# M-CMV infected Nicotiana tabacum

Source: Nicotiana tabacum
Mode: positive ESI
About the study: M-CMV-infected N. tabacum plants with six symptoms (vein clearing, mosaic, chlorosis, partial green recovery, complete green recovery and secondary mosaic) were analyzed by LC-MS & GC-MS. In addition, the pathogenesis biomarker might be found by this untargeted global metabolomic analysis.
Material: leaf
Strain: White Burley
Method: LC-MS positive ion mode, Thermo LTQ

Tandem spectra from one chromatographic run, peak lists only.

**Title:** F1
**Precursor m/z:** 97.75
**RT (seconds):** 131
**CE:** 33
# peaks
54.81,21
68.91,28
97.90,1000

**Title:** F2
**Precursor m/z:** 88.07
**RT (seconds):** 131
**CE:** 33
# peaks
86.94,116
87.93,1000

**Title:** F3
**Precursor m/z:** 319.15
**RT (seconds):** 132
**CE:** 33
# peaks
259.26,23
277.28,1000
278.23,141
284.23,519
285.16,73
301.28,210
302.19,405
303.28,57

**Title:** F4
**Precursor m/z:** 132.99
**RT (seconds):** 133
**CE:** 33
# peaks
72.98,516
85.84,231
86.77,189
88.88,69
101.00,1000
103.93,35
104.93,37
113.88,83
114.97,84
133.05,200

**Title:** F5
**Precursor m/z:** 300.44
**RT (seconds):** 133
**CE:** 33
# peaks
142.91,62
193.21,894
202.11,68
216.20,83
230.13,81
234.29,137
250.32,1000
272.38,159
282.00,50
283.06,74

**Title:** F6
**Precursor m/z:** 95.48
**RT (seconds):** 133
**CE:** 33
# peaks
94.91,1000

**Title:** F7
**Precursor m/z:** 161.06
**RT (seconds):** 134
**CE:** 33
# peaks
144.02,1000

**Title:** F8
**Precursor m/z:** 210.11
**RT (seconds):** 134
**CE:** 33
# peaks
191.15,260
192.16,1000
193.09,402

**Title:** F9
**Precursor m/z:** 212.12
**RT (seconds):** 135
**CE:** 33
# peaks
192.18,300
193.18,1000
194.08,466
195.21,51

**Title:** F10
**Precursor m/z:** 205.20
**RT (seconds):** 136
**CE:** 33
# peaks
186.18,22
188.06,1000

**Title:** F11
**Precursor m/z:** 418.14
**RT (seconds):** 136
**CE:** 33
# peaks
150.05,30
190.00,59
191.02,273
192.13,320
193.06,80
205.15,28
208.14,132
209.18,1000
210.14,913
400.35,25

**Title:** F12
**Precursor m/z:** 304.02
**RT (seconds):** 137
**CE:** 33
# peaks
111.09,24
198.96,175
214.12,25
258.01,243
259.00,57
276.99,41
285.42,30
286.20,90
286.83,1000
287.97,45

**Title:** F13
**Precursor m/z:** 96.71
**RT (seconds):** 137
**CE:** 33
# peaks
54.91,6
96.87,1000

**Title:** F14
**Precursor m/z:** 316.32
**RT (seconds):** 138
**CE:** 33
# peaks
102.01,1000
103.03,32
114.85,32
122.94,279
128.10,43
132.96,31
184.09,90
255.11,37

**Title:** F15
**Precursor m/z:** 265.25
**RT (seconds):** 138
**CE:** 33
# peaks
88.94,32
114.00,120
115.02,80
152.03,76
176.92,525
178.02,38
206.03,195
207.15,27
248.18,1000
249.23,96

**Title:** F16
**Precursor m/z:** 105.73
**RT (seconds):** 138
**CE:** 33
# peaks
72.81,35
86.86,27
87.99,65
88.98,50
106.05,1000

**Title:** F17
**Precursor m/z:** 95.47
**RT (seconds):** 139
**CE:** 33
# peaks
94.90,1000
95.89,836

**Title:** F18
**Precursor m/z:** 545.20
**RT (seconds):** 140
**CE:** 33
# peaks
330.23,274
348.15,241
366.13,1000
492.06,44
510.06,21
527.12,53
527.94,539

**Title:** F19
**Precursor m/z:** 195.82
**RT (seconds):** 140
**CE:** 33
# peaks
163.10,157
164.06,1000
177.04,50
178.01,54
178.91,24
181.68,52

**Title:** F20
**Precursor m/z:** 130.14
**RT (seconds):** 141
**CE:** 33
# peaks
73.86,32
129.96,1000

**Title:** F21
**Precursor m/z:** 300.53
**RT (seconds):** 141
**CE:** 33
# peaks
102.00,59
122.97,49
130.13,31
159.06,29
193.30,1000
194.24,31
206.23,25
216.14,129
234.13,78

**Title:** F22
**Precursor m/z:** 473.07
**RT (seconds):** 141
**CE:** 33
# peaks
144.05,30
172.06,104
173.99,452
190.12,1000
309.26,32
351.17,45
351.95,395
408.13,27

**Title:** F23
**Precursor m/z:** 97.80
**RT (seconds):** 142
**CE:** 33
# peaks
68.97,23
97.92,1000

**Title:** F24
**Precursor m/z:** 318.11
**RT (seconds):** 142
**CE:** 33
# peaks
179.13,46
180.10,63
187.14,144
204.95,720
229.01,297
247.00,537
265.18,1000
282.92,48
300.45,107
301.12,664

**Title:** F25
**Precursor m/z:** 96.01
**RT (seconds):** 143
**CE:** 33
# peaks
94.90,872
95.92,1000

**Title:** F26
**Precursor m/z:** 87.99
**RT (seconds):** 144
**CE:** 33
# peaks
86.95,133
87.92,1000

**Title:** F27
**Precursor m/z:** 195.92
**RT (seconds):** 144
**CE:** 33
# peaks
162.91,97
163.89,1000
177.14,50
178.07,43
181.27,21
181.90,27

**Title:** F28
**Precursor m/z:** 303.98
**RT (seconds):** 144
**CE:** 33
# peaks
111.02,23
182.12,21
199.07,191
285.48,36
286.88,1000

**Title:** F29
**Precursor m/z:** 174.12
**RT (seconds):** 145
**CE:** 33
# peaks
71.98,69
99.93,275
113.97,208
117.97,775
130.04,58
140.93,87
155.18,115
156.06,409
157.02,195
174.14,1000

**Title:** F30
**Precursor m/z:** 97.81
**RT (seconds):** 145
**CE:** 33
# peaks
69.00,15
70.03,12
78.95,10
97.97,1000

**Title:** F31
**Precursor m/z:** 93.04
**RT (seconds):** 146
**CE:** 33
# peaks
60.80,16
75.01,40
93.00,1000

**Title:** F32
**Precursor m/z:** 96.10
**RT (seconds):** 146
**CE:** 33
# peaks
94.92,913
95.90,1000

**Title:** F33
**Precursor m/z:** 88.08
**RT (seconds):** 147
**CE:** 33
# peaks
87.01,147
87.92,1000

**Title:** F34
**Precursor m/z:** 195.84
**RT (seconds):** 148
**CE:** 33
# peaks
163.18,186
163.92,1000
177.12,94
177.95,78
181.73,48

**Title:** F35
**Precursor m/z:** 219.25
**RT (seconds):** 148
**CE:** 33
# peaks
71.90,24
130.95,28
202.12,1000
203.17,121

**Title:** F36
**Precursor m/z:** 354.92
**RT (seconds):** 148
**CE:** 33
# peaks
192.96,1000

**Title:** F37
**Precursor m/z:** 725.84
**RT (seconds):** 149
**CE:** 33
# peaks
432.51,109
562.13,371
563.08,152
564.37,140
594.41,1000
595.38,305
596.40,147
706.48,167
707.43,145
708.44,220

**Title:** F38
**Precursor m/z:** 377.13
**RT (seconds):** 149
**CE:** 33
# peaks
135.99,22
184.95,61
214.95,1000
216.18,54
287.14,21
306.28,47
344.12,21
358.86,60
359.55,39
360.51,50

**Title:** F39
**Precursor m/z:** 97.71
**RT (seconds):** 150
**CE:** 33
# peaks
54.88,23
67.08,3
68.87,20
69.94,4
97.80,1000

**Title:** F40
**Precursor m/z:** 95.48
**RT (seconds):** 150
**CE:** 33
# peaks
94.93,1000
95.87,793

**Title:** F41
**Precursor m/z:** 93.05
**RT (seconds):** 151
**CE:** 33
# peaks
60.91,14
93.00,1000

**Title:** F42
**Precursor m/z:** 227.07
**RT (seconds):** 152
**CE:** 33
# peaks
113.89,1000
209.12,30

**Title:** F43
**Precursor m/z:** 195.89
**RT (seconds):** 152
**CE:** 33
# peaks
163.18,131
163.96,1000
177.05,46
178.04,38
178.96,23
181.78,45

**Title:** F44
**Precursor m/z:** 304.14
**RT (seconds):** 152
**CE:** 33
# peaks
106.98,666
108.84,127
160.85,110
180.12,46
197.98,200
199.09,129
267.71,141
268.63,1000
286.28,130
286.99,643

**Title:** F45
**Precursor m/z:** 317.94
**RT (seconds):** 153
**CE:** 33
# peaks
120.91,39
138.90,1000
180.00,51
299.75,47
300.66,367

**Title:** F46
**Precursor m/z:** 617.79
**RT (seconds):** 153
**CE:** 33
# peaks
337.23,591
425.28,515
470.35,413
535.67,662
536.48,490
537.11,454
586.50,871
598.63,578
599.39,811
600.47,1000

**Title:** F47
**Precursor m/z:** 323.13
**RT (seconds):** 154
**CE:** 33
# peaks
161.06,100
184.98,1000
185.97,43
202.99,582
204.10,28
305.14,33

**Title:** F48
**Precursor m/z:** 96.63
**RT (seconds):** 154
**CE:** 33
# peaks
95.94,923
96.86,1000

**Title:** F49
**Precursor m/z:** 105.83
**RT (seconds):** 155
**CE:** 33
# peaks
59.90,11
62.90,3
72.89,32
86.95,24
87.93,55
88.96,26
90.02,2
91.05,1
95.92,4
105.81,1000

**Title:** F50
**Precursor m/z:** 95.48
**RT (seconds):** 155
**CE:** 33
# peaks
94.93,1000
95.88,844

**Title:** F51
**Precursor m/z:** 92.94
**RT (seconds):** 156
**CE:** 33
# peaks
60.92,21
73.94,47
74.98,6
92.89,1000

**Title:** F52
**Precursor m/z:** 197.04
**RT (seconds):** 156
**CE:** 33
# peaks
151.06,56
163.97,130
178.00,45
179.04,1000

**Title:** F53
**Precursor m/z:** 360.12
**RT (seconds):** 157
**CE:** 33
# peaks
163.03,691
180.19,79
181.04,1000
197.20,31
198.00,67
324.44,27
325.07,100
342.18,30

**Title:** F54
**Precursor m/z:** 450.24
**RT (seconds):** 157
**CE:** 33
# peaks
145.03,83
160.90,89
163.05,126
217.09,185
234.95,167
252.18,95
252.87,461
270.34,100
271.00,827
325.16,1000

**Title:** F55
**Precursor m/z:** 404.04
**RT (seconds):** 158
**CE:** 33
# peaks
180.06,40
207.20,216
225.01,1000
386.85,30

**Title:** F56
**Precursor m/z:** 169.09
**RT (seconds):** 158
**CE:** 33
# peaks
150.04,27
151.01,1000

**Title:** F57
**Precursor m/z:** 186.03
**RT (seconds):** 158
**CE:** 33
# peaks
109.90,590
111.02,59
138.89,24
156.98,51
167.05,293
168.06,77
168.99,1000

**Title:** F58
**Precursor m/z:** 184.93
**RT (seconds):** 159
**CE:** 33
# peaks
109.92,1000
139.07,21
156.85,40
167.01,410

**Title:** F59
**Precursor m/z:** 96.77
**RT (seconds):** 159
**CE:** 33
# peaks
54.97,2
67.94,3
68.92,10
79.00,8
96.85,1000

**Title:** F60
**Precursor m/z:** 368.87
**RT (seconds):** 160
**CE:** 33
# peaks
110.01,49
184.97,1000

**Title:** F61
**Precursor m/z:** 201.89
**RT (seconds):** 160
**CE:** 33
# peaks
144.97,1000
156.14,402
157.19,301
159.14,529
164.97,296
173.05,352
174.03,448
183.14,703
184.17,782
185.15,932

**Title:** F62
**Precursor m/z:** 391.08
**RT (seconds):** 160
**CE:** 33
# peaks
206.02,74
206.96,1000

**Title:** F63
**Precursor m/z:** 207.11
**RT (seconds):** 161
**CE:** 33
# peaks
148.96,123
161.17,59
171.11,129
171.91,89
174.04,333
175.02,170
188.23,408
189.10,1000
190.15,233
191.81,144

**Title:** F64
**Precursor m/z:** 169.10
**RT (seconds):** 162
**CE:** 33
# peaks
141.06,24
149.97,189
151.02,1000
152.03,35

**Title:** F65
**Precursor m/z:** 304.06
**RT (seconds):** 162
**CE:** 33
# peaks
199.08,157
271.20,25
285.23,29
286.74,1000

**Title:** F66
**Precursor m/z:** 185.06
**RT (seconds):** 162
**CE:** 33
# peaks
109.05,85
109.93,1000
138.98,39
155.96,24
156.92,54
166.16,107
167.10,513
168.08,31

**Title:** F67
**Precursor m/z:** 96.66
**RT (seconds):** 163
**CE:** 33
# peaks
68.91,10
96.85,1000

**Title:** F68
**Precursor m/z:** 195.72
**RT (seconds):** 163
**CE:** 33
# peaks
162.92,157
163.86,1000
177.08,63
178.12,57
179.02,24
181.87,40

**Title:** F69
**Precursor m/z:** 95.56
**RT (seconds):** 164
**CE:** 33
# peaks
94.87,946
95.91,1000

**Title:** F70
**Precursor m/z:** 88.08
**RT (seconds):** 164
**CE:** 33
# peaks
86.96,154
87.96,1000

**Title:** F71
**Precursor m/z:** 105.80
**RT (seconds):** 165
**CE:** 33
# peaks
72.88,31
86.95,34
88.03,66
88.93,19
105.92,1000

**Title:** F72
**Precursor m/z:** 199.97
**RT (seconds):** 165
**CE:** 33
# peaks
154.00,1000
183.01,102

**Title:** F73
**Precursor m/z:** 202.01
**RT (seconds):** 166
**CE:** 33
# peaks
153.94,52
155.05,282
156.00,1000
183.99,40
184.97,111

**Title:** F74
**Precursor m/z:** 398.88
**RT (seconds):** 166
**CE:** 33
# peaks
154.02,141
199.96,1000

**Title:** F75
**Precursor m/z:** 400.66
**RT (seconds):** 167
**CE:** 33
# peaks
153.94,81
154.97,44
200.03,1000
201.05,624

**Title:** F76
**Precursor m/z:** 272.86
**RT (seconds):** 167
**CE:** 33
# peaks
135.96,26
154.00,71
200.11,1000
211.30,45
238.44,23
254.19,44
255.29,266

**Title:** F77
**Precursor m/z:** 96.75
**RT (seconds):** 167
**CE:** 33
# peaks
69.18,12
96.87,1000

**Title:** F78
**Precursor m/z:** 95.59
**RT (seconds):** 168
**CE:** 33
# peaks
67.03,10
95.91,1000

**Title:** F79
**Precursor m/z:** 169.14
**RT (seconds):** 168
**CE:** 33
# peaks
141.10,78
150.00,305
151.00,1000
152.01,640

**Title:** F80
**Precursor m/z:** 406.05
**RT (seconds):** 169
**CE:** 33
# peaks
173.02,75
175.11,1000
227.05,120
244.15,58
259.26,38
353.28,220
374.22,377
375.39,45
387.33,43
388.31,76

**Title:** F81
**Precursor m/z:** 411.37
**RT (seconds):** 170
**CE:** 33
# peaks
203.12,60
231.11,50
249.08,41
353.20,1000
354.25,173

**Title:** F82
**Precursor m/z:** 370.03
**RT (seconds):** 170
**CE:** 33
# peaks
177.00,37
335.28,1000
352.95,172

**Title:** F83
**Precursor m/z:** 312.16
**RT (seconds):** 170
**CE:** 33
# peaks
163.03,58
293.15,24
294.89,1000

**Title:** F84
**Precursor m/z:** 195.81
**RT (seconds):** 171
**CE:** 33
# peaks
162.85,145
163.77,1000
177.08,73
178.04,64
179.13,23
181.78,40

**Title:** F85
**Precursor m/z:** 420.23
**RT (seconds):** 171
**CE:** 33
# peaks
144.97,89
163.00,80
205.07,115
217.08,139
240.93,121
253.03,144
258.95,441
270.87,224
277.16,154
294.95,1000

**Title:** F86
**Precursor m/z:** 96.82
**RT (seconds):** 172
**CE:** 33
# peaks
54.96,5
96.81,1000

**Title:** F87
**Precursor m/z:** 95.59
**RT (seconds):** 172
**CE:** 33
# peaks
94.93,819
95.96,1000

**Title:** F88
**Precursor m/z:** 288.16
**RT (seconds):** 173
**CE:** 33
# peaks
160.87,88
180.08,78
217.20,83
234.90,156
252.22,145
252.99,841
270.33,235
271.03,1000

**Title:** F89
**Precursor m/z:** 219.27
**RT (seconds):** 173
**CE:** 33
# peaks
202.11,1000
203.17,113

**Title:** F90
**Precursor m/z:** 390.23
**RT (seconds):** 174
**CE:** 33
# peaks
197.08,120
297.26,21
325.05,25
327.27,104
328.26,44
355.22,530
371.92,224
372.79,1000

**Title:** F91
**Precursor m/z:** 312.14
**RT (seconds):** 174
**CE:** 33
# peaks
163.01,82
294.92,1000

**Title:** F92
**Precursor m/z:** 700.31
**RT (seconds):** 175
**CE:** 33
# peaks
205.03,68
234.98,1000
271.32,49
291.23,90
323.30,165
341.25,819
357.82,22
358.89,130
520.19,105
520.91,52

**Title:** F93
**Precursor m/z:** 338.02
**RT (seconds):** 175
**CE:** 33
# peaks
303.27,60
321.15,1000

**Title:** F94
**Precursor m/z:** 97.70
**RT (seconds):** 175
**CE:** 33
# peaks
54.91,25
68.85,39
78.95,4
87.96,1
97.84,1000

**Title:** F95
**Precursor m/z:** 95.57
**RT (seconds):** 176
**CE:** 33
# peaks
94.91,951
95.91,1000

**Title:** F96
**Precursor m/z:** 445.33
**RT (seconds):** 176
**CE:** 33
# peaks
301.11,534
302.15,67
315.29,332
343.27,740
344.40,88
383.30,1000
384.20,193
385.22,226
427.36,559
428.36,109

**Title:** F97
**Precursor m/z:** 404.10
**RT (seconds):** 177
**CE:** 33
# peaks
175.08,20
180.06,25
207.01,387
225.05,1000
241.87,71

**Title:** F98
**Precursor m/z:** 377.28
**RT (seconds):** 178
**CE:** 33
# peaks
243.06,1000
244.19,116
359.24,177
360.24,37

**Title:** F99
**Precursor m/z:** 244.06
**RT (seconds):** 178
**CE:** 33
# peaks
197.91,1000
198.94,26
226.94,89

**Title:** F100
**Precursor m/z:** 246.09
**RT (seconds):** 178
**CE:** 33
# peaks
199.21,139
200.01,1000
201.12,70
228.99,109
